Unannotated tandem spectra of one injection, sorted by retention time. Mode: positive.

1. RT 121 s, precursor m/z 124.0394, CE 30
++++ (over 70%): m/z 93.8836 95.6223 97.4230 108.8017 113.3401

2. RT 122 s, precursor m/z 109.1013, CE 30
++++ (over 70%): m/z 56.4827 61.9408 71.9626

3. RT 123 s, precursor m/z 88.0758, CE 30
++++ (over 70%): m/z 88.0757
+ (up to 10%): m/z 70.0657

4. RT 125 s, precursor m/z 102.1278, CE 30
++++ (over 70%): m/z 70.3304
+++ (30 to 70%): m/z 67.6361 87.5680

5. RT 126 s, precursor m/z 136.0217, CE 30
++++ (over 70%): m/z 136.0213
+++ (30 to 70%): m/z 70.3295 71.1991

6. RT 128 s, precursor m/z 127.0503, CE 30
++++ (over 70%): m/z 68.5840 68.5878 97.4267
+++ (30 to 70%): m/z 54.9479 75.4256 80.2721 89.0294 97.4207 99.3984 112.6780 118.6089

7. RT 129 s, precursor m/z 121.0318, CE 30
++++ (over 70%): m/z 80.4469 89.3066

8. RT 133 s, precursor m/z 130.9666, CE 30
++++ (over 70%): m/z 54.6272 55.3629 56.3847 59.5917 72.0299 79.2515 80.0494

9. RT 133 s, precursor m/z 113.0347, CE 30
++++ (over 70%): m/z 53.5922 66.1988 74.2991 76.2320 77.8438

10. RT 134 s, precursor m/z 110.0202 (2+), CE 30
++++ (over 70%): m/z 69.0527
+++ (30 to 70%): m/z 54.1636 56.2234 59.9083 60.8433 67.6445 69.0562 97.4264 120.3844 131.4528 170.0624

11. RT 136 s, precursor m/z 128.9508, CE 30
++++ (over 70%): m/z 70.2622
+++ (30 to 70%): m/z 50.2015 50.3794 67.7047 72.4868 78.5195 123.2072

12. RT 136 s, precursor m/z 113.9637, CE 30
++++ (over 70%): m/z 54.2813 55.1833 55.3407 70.1909

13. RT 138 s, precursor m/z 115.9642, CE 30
++++ (over 70%): m/z 50.0927 61.9144 71.6212 90.6947 101.3786
+++ (30 to 70%): m/z 77.0687

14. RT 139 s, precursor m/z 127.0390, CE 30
++++ (over 70%): m/z 69.5531
+++ (30 to 70%): m/z 55.9804 59.1600 61.5675 68.2912 70.5055 83.3720

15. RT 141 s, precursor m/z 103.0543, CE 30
++++ (over 70%): m/z 60.4304 69.7932 76.9738

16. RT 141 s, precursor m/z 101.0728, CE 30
++++ (over 70%): m/z 57.9961 86.3718

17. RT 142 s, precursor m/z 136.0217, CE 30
++++ (over 70%): m/z 68.9626 97.4227 136.0217

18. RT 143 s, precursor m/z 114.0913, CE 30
++++ (over 70%): m/z 61.1721

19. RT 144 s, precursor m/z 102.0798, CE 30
++++ (over 70%): m/z 50.6577 50.8411 62.1830 62.9246 92.9224 97.4257

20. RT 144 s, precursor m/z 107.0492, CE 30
++++ (over 70%): m/z 58.2377 58.3195 58.8878 61.3548 67.2184 96.0422

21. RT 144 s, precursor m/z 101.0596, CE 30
++++ (over 70%): m/z 54.8304 60.2315 63.5449 68.0086

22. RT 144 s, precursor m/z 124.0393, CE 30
++++ (over 70%): m/z 68.6705
+++ (30 to 70%): m/z 97.4231 109.7069
++ (10 to 30%): m/z 78.8139 87.5401

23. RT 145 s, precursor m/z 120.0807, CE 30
++++ (over 70%): m/z 80.6363 102.8057

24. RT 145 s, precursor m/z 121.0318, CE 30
++++ (over 70%): m/z 55.1082 59.7718 62.4365 65.0505 67.7047 68.9308 76.2076

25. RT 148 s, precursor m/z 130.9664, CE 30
++++ (over 70%): m/z 52.8707 61.6576 62.3557 66.1552 94.0463 96.4101 112.6094 121.0410 127.1960

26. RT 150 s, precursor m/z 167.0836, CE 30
++++ (over 70%): m/z 121.0842
++ (10 to 30%): m/z 120.0808
+ (up to 10%): m/z 104.0575 108.0524 122.0876 132.0525 140.0342 150.0631

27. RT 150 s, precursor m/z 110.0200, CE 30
++++ (over 70%): m/z 55.0350 60.8023 70.5954 82.9499 86.8627 97.4262

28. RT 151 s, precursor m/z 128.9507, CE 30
++++ (over 70%): m/z 70.2624 109.8563
+++ (30 to 70%): m/z 65.2570

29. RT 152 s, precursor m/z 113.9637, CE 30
++++ (over 70%): m/z 69.9862
+++ (30 to 70%): m/z 60.0932 62.5921 72.0294

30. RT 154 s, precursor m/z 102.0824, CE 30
++++ (over 70%): m/z 70.2208 97.4245
+++ (30 to 70%): m/z 51.5128 54.3924 82.9060

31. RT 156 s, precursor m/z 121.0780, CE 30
++++ (over 70%): m/z 66.9116 82.0969 84.8713 92.0844

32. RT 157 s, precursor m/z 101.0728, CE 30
++++ (over 70%): m/z 67.8475 70.7545 85.2501 97.4235
+++ (30 to 70%): m/z 51.8661 52.1325 54.6022

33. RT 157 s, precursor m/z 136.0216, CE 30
++++ (over 70%): m/z 136.0215
+++ (30 to 70%): m/z 52.4035 65.4282 70.2933 70.8562 110.4727 111.3481 112.1424

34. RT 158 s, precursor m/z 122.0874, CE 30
++++ (over 70%): m/z 70.4674
+++ (30 to 70%): m/z 56.3606 60.9125 78.2875

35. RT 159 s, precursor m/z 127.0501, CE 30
++++ (over 70%): m/z 66.6291 80.1334 114.1540
+++ (30 to 70%): m/z 51.0901 79.7610

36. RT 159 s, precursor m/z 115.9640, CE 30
++++ (over 70%): m/z 68.1163
+++ (30 to 70%): m/z 97.4274
++ (10 to 30%): m/z 54.2282 56.1369 56.7819 57.2188 58.4614 59.7205 60.9914 61.4840 78.1611

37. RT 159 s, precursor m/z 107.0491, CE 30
++++ (over 70%): m/z 69.3099 69.3133 97.4230
+++ (30 to 70%): m/z 63.8947 69.7981 73.7186 97.7239 98.8467

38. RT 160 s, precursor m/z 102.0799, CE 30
++++ (over 70%): m/z 69.5781 81.2743

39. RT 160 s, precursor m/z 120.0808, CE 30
++++ (over 70%): m/z 52.2576 57.5499 61.2366 87.5971

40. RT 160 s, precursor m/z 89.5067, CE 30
++++ (over 70%): m/z 87.0042
++ (10 to 30%): m/z 72.9376
+ (up to 10%): m/z 55.9350 57.9354 61.0289 71.9298 71.9408 72.0451 72.0812 74.9981 77.9990 88.0043

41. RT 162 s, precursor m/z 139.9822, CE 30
++++ (over 70%): m/z 116.9660 139.9821
++ (10 to 30%): m/z 63.9430 80.9453

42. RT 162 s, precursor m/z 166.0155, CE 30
++++ (over 70%): m/z 120.0807
+ (up to 10%): m/z 103.0541 107.0491 121.0841 131.0491 149.0597

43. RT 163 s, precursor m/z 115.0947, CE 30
++++ (over 70%): m/z 68.4145
+++ (30 to 70%): m/z 97.4211 97.4267
++ (10 to 30%): m/z 55.6529 72.5873 74.5185 77.6256 85.9619

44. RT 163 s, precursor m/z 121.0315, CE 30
++++ (over 70%): m/z 70.3622
+++ (30 to 70%): m/z 54.1590 75.0582 79.6624 83.6672 94.5909 102.1747

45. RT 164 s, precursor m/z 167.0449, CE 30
++++ (over 70%): m/z 121.0841
++ (10 to 30%): m/z 120.0807
+ (up to 10%): m/z 104.0574 108.0524 122.0874 132.0524 150.0630

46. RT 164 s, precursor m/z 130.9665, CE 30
++++ (over 70%): m/z 69.9216 85.9890
+++ (30 to 70%): m/z 69.9185 103.0543

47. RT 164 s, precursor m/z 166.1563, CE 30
++++ (over 70%): m/z 120.0807
+ (up to 10%): m/z 103.0541 107.0490 121.0840 131.0490 149.0596

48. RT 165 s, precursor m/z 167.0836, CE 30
++++ (over 70%): m/z 121.0841
++ (10 to 30%): m/z 120.0807
+ (up to 10%): m/z 104.0574 108.0524 122.0875 132.0524 140.0340 150.0631

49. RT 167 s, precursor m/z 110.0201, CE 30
++++ (over 70%): m/z 97.4244
+++ (30 to 70%): m/z 60.2563 61.9686 75.7269

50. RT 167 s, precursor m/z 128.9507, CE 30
++++ (over 70%): m/z 69.5559
+++ (30 to 70%): m/z 51.2114 55.1304 56.1376 66.0605 71.9220 97.4271

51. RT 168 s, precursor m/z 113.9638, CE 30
++++ (over 70%): m/z 60.5146 60.6406

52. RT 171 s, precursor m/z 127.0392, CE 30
++++ (over 70%): m/z 70.0031
+++ (30 to 70%): m/z 66.6233 112.8795

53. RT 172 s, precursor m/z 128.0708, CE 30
++++ (over 70%): m/z 70.0498 97.4252
+++ (30 to 70%): m/z 61.8016 94.6110 111.5485

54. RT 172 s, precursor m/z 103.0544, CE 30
++++ (over 70%): m/z 54.3925 57.2632 73.9371 97.9228

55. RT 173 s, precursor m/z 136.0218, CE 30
++++ (over 70%): m/z 136.0219
+++ (30 to 70%): m/z 51.8965 67.7766 70.7492 75.4236 120.8149

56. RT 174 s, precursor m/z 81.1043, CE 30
++++ (over 70%): m/z 81.1042
++ (10 to 30%): m/z 53.0393 79.0546
+ (up to 10%): m/z 56.9655 65.9940

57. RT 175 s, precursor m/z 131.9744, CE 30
++++ (over 70%): m/z 68.9051
+++ (30 to 70%): m/z 68.9017 86.0969 113.9636
++ (10 to 30%): m/z 72.9379 108.9917 119.0892 126.9978

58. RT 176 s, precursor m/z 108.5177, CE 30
++++ (over 70%): m/z 68.7947 97.4248
+++ (30 to 70%): m/z 58.4793 62.5780 68.7982 70.7355 88.6593 95.1208

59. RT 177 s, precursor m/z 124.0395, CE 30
++++ (over 70%): m/z 64.4534 69.2581 85.6054 97.2808 121.2384

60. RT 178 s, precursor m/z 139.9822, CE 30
++++ (over 70%): m/z 116.9660
+++ (30 to 70%): m/z 139.9821
++ (10 to 30%): m/z 70.9103 80.9453

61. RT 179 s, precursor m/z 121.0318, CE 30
++++ (over 70%): m/z 66.7740 70.3894 74.4946 92.6127

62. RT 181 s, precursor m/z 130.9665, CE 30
++++ (over 70%): m/z 50.9818 59.3583 73.7263 84.1886 93.7868 97.4246

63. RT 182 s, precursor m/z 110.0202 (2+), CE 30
++++ (over 70%): m/z 56.8819 65.7574 91.5231 122.9357 125.6068 183.9422

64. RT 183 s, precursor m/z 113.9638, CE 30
++++ (over 70%): m/z 68.8391 68.8430 97.4247
+++ (30 to 70%): m/z 79.5627 92.1633

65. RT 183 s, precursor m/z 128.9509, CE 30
++++ (over 70%): m/z 69.5557
+++ (30 to 70%): m/z 53.5891 76.1370 97.4235 111.4091 126.2164

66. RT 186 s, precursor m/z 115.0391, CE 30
++++ (over 70%): m/z 55.3836 56.4002 63.7161 88.3597 107.1458

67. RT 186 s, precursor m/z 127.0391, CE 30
++++ (over 70%): m/z 97.4264 122.2090

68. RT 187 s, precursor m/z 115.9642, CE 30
++++ (over 70%): m/z 77.1425 84.5973 97.4257 107.7163 111.0323

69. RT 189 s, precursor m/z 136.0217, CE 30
++++ (over 70%): m/z 136.0216
+++ (30 to 70%): m/z 50.8168 64.5773 69.0036 108.5418
++ (10 to 30%): m/z 66.8608 88.9053

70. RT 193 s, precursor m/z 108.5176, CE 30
++++ (over 70%): m/z 50.0895 51.0800 51.3462 52.7005 62.7380 63.3999 65.9994 71.4287 72.5053

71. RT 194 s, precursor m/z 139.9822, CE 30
++++ (over 70%): m/z 116.9661 139.9821
++ (10 to 30%): m/z 52.8682 57.5851 63.4262 80.9454 97.4243 106.5145 120.2142

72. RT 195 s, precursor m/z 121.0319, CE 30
++++ (over 70%): m/z 55.4458 61.4830 86.8109 98.5451

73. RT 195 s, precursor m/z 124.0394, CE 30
++++ (over 70%): m/z 61.6057 73.6956

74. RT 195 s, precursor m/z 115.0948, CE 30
++++ (over 70%): m/z 78.4331 92.8744

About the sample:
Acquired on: Thermo Scientific Q Exactive Plus
